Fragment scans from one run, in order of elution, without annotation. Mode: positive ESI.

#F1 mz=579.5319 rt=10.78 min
strong (>30%): 301.141 579.533

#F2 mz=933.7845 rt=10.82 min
strong (>30%): 904.832 928.826 933.781
medium (5-30%): 603.531 605.549 607.566 627.532
weak (<5%): 631.565 871.762 873.762 911.809

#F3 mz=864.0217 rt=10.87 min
strong (>30%): 564.542 589.552 590.555
medium (5-30%): 329.199 563.536 563.552 577.508 577.547 578.529 589.609 828.895 846.781 846.812
weak (<5%): 59.065 605.540 762.589 846.862 846.889 861.072

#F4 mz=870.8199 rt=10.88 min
strong (>30%): 582.544 870.830
medium (5-30%): 580.536 581.541 583.546 590.561 863.833
weak (<5%): 563.533 564.544 578.520 579.538 589.552 864.536

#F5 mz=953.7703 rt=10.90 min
strong (>30%): 871.773 887.748 937.889 953.765
weak (<5%): 579.532

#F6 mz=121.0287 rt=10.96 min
strong (>30%): 121.030
medium (5-30%): 61.068 65.040
weak (<5%): 53.005 55.019 57.077 60.047 61.040 93.038 103.116

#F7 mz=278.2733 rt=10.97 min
strong (>30%): 149.023 158.013 176.024
medium (5-30%): 98.978 121.030 194.034 218.068 236.047
weak (<5%): 177.043 218.036

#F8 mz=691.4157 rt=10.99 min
strong (>30%): 413.267
medium (5-30%): 301.142 691.420
weak (<5%): 464.374

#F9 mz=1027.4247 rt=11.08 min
strong (>30%): 369.351
medium (5-30%): 634.933 656.633 1027.432
weak (<5%): 633.929 760.014

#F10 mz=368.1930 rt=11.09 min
strong (>30%): 88.113 89.117
medium (5-30%): 90.120 101.062 351.237

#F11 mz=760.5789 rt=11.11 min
strong (>30%): 661.590 760.587
medium (5-30%): 184.074 369.354 370.355
weak (<5%): 293.248

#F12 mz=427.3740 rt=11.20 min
strong (>30%): 163.075 203.127 239.141 256.168 256.266 341.133 427.379
medium (5-30%): 62.986 88.114 101.060 102.067 121.103 139.115 140.995 149.019 158.017 172.988 181.033 181.046 181.060 181.116 181.145 181.170 214.116 214.148 239.195 256.116 256.188 256.220 256.289 257.236 301.134 315.256 344.966 367.202 410.272

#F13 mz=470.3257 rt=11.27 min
strong (>30%): 429.373
medium (5-30%): 165.090 366.262 429.237 453.304 470.333
weak (<5%): 429.311

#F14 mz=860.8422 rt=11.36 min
strong (>30%): 589.590 760.582 860.840
medium (5-30%): 533.527 843.846
weak (<5%): 184.074 760.464

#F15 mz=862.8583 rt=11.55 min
strong (>30%): 591.607 862.858
medium (5-30%): 533.526 535.545 589.590 721.478
weak (<5%): 519.513 547.545 561.559 563.576 575.575 577.592 603.608 617.624 845.845

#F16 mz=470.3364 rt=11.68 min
strong (>30%): 453.308 470.333
medium (5-30%): 175.132 224.140 224.175 233.174 385.181
weak (<5%): 59.051 87.046 88.115 117.091 140.081 150.028 158.964 163.095 167.994 181.978 182.127 182.163 200.999 203.128 224.024 224.207 261.169 279.174 291.215 301.136 319.213 324.972 369.351 409.947 411.248 412.336 425.317 435.375 468.833

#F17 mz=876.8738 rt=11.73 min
strong (>30%): 605.623 876.875
medium (5-30%): 533.529 547.544 577.592 603.608
weak (<5%): 535.545 549.562 561.560 589.592 591.607 617.621 859.864

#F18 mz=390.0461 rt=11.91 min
strong (>30%): 88.115 149.023 256.264 284.903 294.909 347.968 348.956 349.071 355.078 355.250 355.287 373.236 373.322
medium (5-30%): 128.957 129.055 150.025 167.033 220.968 221.964 244.960 260.898 263.234 279.152 303.936 303.965 304.973 307.134 307.171 307.189 307.957 327.934 330.259 331.970 347.892 355.190 373.259

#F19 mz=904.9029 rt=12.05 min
strong (>30%): 904.904
medium (5-30%): 547.544 561.559 575.577 605.622 617.622 631.637 633.654 887.897
weak (<5%): 519.515 533.530 549.560 563.573 577.590 589.590 603.607 619.639 645.656

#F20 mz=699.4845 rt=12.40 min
strong (>30%): 699.490
medium (5-30%): 579.534 601.517

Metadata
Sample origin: Mus musculus
Time: 1 year old
Method: QTOF positive mode
Material: retinal tissue
Sex: male
Data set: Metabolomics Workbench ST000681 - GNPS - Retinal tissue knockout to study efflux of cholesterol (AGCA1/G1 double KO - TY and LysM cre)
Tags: Metabolomics Workbench, ST000681, MS analysis
MassIVE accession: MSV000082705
